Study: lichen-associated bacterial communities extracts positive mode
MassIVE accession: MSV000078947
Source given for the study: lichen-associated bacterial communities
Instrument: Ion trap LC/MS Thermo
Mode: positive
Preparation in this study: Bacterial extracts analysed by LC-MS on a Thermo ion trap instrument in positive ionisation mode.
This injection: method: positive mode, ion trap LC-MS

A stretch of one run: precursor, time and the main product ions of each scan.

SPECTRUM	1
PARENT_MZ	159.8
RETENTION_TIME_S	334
#Product m/z	int
62.9	5
70.7	5
72.0	9
79.0	30
81.0	18
88.9	17
96.8	34
100.2	6
106.8	6
107.8	21
112.8	12
114.3	15
117.2	8
125.6	18
128.9	44
130.9	100
131.7	13
133.0	13
135.0	5
135.8	12
140.9	7
141.9	22
146.1	11
146.7	32
147.7	5
148.9	24
149.7	9
159.6	17
$$$$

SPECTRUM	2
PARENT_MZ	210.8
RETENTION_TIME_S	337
#Product m/z	int
70.0	26
86.0	26
107.2	14
126.9	24
138.2	11
141.1	8
149.2	10
150.1	5
155.0	13
157.1	15
166.1	5
167.2	6
174.8	18
178.9	7
183.0	91
186.4	4
193.0	100
194.1	19
200.9	8
210.8	5
$$$$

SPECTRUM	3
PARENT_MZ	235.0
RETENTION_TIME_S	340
#Product m/z	int
162.9	5
179.2	11
188.1	4
198.9	11
209.0	9
215.3	12
216.9	100
$$$$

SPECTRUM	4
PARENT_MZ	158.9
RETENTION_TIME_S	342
#Product m/z	int
79.0	27
88.8	7
96.9	42
104.4	7
106.9	14
114.6	34
117.0	26
123.1	4
124.6	37
128.2	5
129.0	27
130.9	100
133.8	6
134.9	10
140.9	34
142.6	8
146.5	15
147.5	5
$$$$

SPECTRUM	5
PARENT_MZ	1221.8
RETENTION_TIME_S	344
#Product m/z	int
553.9	5
778.2	8
865.9	5
878.1	29
878.9	5
889.8	11
969.9	6
978.0	24
990.1	32
1090.0	100
1108.1	4
1221.9	11
$$$$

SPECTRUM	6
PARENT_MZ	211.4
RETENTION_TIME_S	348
#Product m/z	int
69.9	11
70.9	5
86.0	15
114.0	4
127.0	10
128.8	11
140.8	8
146.3	6
147.0	8
155.0	8
164.9	4
175.0	8
183.1	33
193.0	100
194.1	8
$$$$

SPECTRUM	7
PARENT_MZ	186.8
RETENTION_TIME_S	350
#Product m/z	int
85.9	5
88.9	7
99.2	6
101.9	7
114.5	10
125.0	7
128.0	14
128.9	54
129.6	4
135.8	22
143.0	5
146.6	28
149.0	5
153.6	13
154.6	7
156.7	5
158.8	31
161.8	6
163.0	14
163.8	100
167.9	6
169.4	15
171.9	7
172.8	28
176.8	8
181.6	68
187.0	24
$$$$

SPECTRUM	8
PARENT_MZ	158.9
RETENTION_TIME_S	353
#Product m/z	int
78.8	12
81.0	11
88.8	28
96.9	35
98.6	9
106.4	10
107.1	8
108.3	5
109.0	4
111.7	7
114.7	20
115.9	7
116.9	9
119.9	8
122.8	14
124.7	97
128.9	54
130.9	100
135.1	6
135.8	6
140.6	23
144.9	17
146.6	34
148.6	9
153.6	10
158.9	9
$$$$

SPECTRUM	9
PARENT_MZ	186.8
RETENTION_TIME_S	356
#Product m/z	int
114.8	12
128.2	17
128.9	24
135.7	12
142.6	4
145.2	7
146.7	15
154.9	12
159.1	9
162.9	10
163.7	100
167.8	6
172.3	10
172.9	13
175.7	10
179.0	6
180.7	7
181.6	59
186.4	7
$$$$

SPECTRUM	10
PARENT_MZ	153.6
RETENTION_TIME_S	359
#Product m/z	int
55.1	55
78.9	42
88.5	23
94.3	28
97.2	100
98.1	33
110.0	51
124.5	71
125.1	12
126.0	53
129.4	27
134.7	11
135.9	98
141.7	19
142.3	48
153.8	6
$$$$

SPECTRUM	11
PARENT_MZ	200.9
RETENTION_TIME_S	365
#Product m/z	int
110.9	8
128.8	100
146.7	23
182.9	33
$$$$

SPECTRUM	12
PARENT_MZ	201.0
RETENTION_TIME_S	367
#Product m/z	int
110.8	17
127.7	7
128.8	100
146.8	15
182.9	34
$$$$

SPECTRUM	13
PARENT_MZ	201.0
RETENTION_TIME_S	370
#Product m/z	int
110.9	18
127.7	4
128.8	100
146.9	19
182.9	31
$$$$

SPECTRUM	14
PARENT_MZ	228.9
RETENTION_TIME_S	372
#Product m/z	int
83.0	7
101.0	6
111.0	4
128.8	45
140.9	18
146.8	80
192.8	22
210.3	12
211.0	100
$$$$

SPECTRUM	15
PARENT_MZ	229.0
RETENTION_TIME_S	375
#Product m/z	int
82.8	6
100.8	5
111.0	10
128.8	65
140.9	8
146.8	73
193.0	13
210.1	7
210.9	100
$$$$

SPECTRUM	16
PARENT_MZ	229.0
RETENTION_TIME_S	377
#Product m/z	int
82.9	5
100.7	5
110.9	11
128.8	52
140.3	6
141.0	7
146.8	52
192.9	12
210.9	100
228.8	5
$$$$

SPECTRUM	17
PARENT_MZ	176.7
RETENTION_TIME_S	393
#Product m/z	int
132.9	4
134.9	11
152.1	5
155.3	7
158.9	100
176.8	78
$$$$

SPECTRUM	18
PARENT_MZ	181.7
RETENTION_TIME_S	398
#Product m/z	int
136.0	25
153.0	11
164.0	5
164.9	100
$$$$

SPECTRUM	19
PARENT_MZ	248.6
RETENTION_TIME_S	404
#Product m/z	int
192.7	4
212.5	6
220.0	4
225.8	4
229.9	11
230.9	100
248.6	12
$$$$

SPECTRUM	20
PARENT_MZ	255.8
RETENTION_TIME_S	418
#Product m/z	int
96.8	4
112.9	5
140.1	8
154.9	13
171.4	6
184.8	16
188.7	6
194.5	5
195.4	7
197.0	14
199.0	35
208.2	25
212.3	12
219.2	16
221.2	9
227.2	17
231.7	10
237.0	100
238.0	37
239.2	8
247.4	17
$$$$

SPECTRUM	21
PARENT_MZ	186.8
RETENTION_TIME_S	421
#Product m/z	int
69.4	6
70.1	18
114.9	13
128.9	44
135.8	6
142.8	14
146.6	14
153.6	4
157.8	9
158.9	18
162.2	7
163.0	16
163.7	80
167.6	5
169.2	11
172.8	17
176.5	8
179.6	6
181.6	100
$$$$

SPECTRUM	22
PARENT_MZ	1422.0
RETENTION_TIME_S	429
#Product m/z	int
645.9	9
765.8	8
769.0	24
867.6	16
896.2	15
966.2	16
977.9	23
1059.1	10
1077.9	74
1090.1	18
1107.2	28
1158.9	19
1190.1	100
1191.1	20
1225.3	9
1229.4	54
1248.1	11
1267.5	14
1289.8	74
1312.6	6
1337.5	4
1345.5	18
1359.5	19
1361.6	16
1385.2	21
1390.3	17
$$$$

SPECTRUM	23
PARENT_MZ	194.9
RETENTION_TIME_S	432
#Product m/z	int
58.0	23
97.9	6
124.9	11
133.0	7
135.0	89
138.1	100
151.4	5
152.8	16
167.1	23
168.7	10
171.6	17
175.8	13
177.1	5
180.9	6
183.4	7
$$$$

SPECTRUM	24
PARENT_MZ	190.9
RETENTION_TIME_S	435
#Product m/z	int
70.9	96
94.8	4
96.9	11
118.4	5
120.3	8
131.0	50
133.0	10
136.9	9
148.8	67
151.2	7
157.9	9
158.9	100
160.7	95
166.8	64
168.9	6
173.2	34
174.9	8
176.9	4
186.5	6
$$$$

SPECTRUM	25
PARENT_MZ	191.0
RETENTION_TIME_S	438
#Product m/z	int
71.0	67
96.9	52
108.8	17
119.8	9
130.9	34
134.9	21
137.0	6
138.9	6
148.9	54
158.9	100
160.9	53
166.7	62
167.9	7
172.9	5
174.3	7
176.5	9
183.8	6
$$$$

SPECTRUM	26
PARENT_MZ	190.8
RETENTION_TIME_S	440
#Product m/z	int
70.9	100
96.3	4
97.0	56
108.7	6
120.1	5
130.9	25
133.0	11
137.0	4
148.9	75
158.3	9
159.0	57
160.9	48
166.0	12
166.8	89
172.9	29
176.6	8
184.6	6
$$$$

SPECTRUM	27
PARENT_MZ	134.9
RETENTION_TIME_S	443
#Product m/z	int
43.0	15
60.1	18
68.8	13
79.0	10
81.1	11
88.0	5
95.8	14
96.9	40
98.4	12
99.1	5
107.1	56
115.9	18
116.7	100
124.8	23
$$$$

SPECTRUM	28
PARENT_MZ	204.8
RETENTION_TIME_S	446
#Product m/z	int
71.3	21
110.9	20
112.2	10
120.2	37
133.8	5
134.6	6
143.6	42
148.0	8
148.6	7
158.1	22
158.8	16
162.1	13
163.1	67
172.4	16
174.8	36
176.0	44
176.9	100
180.7	26
185.9	58
187.1	35
189.6	25
192.8	50
194.3	56
$$$$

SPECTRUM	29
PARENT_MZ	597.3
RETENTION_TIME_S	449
#Product m/z	int
324.2	14
385.1	64
394.9	34
400.1	5
518.5	5
526.2	46
535.2	30
539.4	8
553.2	22
561.2	22
564.4	54
567.4	23
579.1	100
$$$$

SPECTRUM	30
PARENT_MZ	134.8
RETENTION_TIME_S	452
#Product m/z	int
42.9	8
96.9	21
106.4	5
107.1	100
114.7	13
116.7	23
119.9	4
124.7	11
$$$$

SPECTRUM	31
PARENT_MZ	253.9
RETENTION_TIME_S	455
#Product m/z	int
124.7	4
165.0	4
166.0	6
194.1	100
195.1	68
197.0	9
201.6	5
206.5	5
212.0	13
220.4	8
225.6	12
228.1	4
229.0	4
231.7	4
237.0	55
248.0	5
253.7	8
$$$$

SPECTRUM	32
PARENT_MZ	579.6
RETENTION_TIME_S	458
#Product m/z	int
216.5	15
258.1	10
286.0	24
305.2	15
327.7	28
354.8	14
381.0	20
393.2	17
394.1	22
431.8	12
435.8	20
445.3	12
455.0	33
459.2	33
502.0	53
507.9	7
522.2	22
523.5	28
526.6	11
537.1	17
542.6	88
544.1	100
548.7	72
550.4	11
551.2	50
561.3	54
562.3	26
575.8	33
$$$$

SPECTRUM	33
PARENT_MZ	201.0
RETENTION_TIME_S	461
#Product m/z	int
110.8	14
128.8	100
146.7	23
182.9	37
$$$$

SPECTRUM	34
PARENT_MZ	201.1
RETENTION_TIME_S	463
#Product m/z	int
100.8	4
110.9	19
128.0	5
128.8	100
146.8	13
183.0	18
$$$$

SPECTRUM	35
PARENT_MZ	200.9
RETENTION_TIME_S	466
#Product m/z	int
110.8	17
128.8	100
146.8	17
182.9	35
$$$$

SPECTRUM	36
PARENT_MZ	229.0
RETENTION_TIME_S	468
#Product m/z	int
82.9	4
101.0	4
110.9	6
128.8	62
140.9	24
146.8	52
192.9	24
209.7	4
210.9	100
$$$$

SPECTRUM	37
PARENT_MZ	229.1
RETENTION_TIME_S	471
#Product m/z	int
100.9	7
128.8	60
140.2	7
140.9	14
145.9	8
146.7	63
192.9	17
209.8	9
210.9	100
$$$$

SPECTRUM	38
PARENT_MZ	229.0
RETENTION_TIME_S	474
#Product m/z	int
110.7	6
127.8	4
128.8	68
140.8	12
146.2	10
146.8	67
193.1	13
209.6	6
210.2	10
211.0	100
$$$$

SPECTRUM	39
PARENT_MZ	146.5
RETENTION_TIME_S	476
#Product m/z	int
96.7	78
104.9	28
119.0	18
128.9	100
135.7	47
143.0	30
144.0	7
146.8	5
$$$$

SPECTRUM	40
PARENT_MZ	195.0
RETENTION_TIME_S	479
#Product m/z	int
58.0	8
124.9	5
135.0	100
135.9	27
138.1	53
151.1	5
152.1	6
156.1	11
158.9	12
166.1	8
167.1	23
186.8	8
195.2	4
$$$$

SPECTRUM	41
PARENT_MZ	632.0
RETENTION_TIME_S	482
#Product m/z	int
319.1	7
347.2	23
365.2	13
403.6	6
421.6	9
462.1	8
478.1	18
535.2	5
556.5	10
557.4	8
558.9	9
575.3	100
588.2	4
614.3	35
$$$$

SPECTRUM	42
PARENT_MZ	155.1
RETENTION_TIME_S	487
#Product m/z	int
70.1	32
82.2	12
97.8	13
99.0	15
126.9	100
128.1	6
138.0	8
$$$$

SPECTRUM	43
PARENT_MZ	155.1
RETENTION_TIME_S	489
#Product m/z	int
70.0	18
82.0	6
98.2	7
99.0	15
126.0	5
126.9	100
$$$$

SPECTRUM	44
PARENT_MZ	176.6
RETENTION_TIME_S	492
#Product m/z	int
132.3	5
134.8	20
157.9	8
158.9	100
176.9	55
$$$$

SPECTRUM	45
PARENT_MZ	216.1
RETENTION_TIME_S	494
#Product m/z	int
81.9	4
82.8	5
88.1	8
96.1	11
111.0	7
129.7	5
141.5	11
145.2	4
147.0	10
155.6	10
156.9	20
157.8	49
158.8	100
159.8	88
170.3	9
182.1	10
186.8	11
187.7	21
188.8	6
190.5	13
195.9	10
197.7	31
199.2	11
203.4	8
209.5	5
211.6	9
$$$$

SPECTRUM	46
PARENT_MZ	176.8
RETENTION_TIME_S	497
#Product m/z	int
135.0	10
148.9	12
158.1	7
158.9	100
159.9	9
176.8	88
$$$$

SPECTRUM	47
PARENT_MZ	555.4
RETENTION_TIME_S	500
#Product m/z	int
273.5	27
285.4	49
327.8	39
347.0	57
365.6	26
401.2	72
408.1	50
412.9	71
415.1	29
442.4	30
444.7	28
447.1	44
450.9	36
456.2	24
457.2	35
475.1	31
481.1	33
487.7	32
491.1	45
495.0	37
506.7	41
509.3	100
517.9	36
519.6	59
525.3	28
537.2	25
538.2	73
543.9	27
$$$$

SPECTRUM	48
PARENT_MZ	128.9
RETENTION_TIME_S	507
#Product m/z	int
69.8	7
82.0	9
85.6	5
101.0	10
110.9	100
112.0	8
128.8	11
$$$$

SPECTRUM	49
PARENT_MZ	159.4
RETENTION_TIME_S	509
#Product m/z	int
55.7	7
70.9	10
79.0	10
87.0	4
88.8	50
89.6	8
96.9	13
103.9	5
108.2	17
114.1	10
114.9	34
116.7	15
118.9	13
120.0	12
124.9	14
125.8	15
128.1	4
128.9	100
129.9	11
130.9	34
132.9	11
135.8	11
140.9	29
141.8	6
145.0	5
145.6	5
146.6	89
148.8	28
$$$$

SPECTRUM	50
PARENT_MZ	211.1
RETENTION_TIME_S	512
#Product m/z	int
70.0	25
71.1	7
85.9	33
108.9	6
110.9	5
126.8	23
128.6	6
140.9	6
155.1	6
164.7	8
166.2	6
174.8	7
182.4	6
183.0	49
187.6	4
192.3	22
193.0	100
194.0	12
210.7	11
$$$$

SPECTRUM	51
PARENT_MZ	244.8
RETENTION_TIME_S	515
#Product m/z	int
119.1	5
125.0	4
145.3	4
152.7	13
179.2	6
181.1	100
185.0	7
202.9	5
217.1	5
226.0	7
227.0	54
228.2	6
$$$$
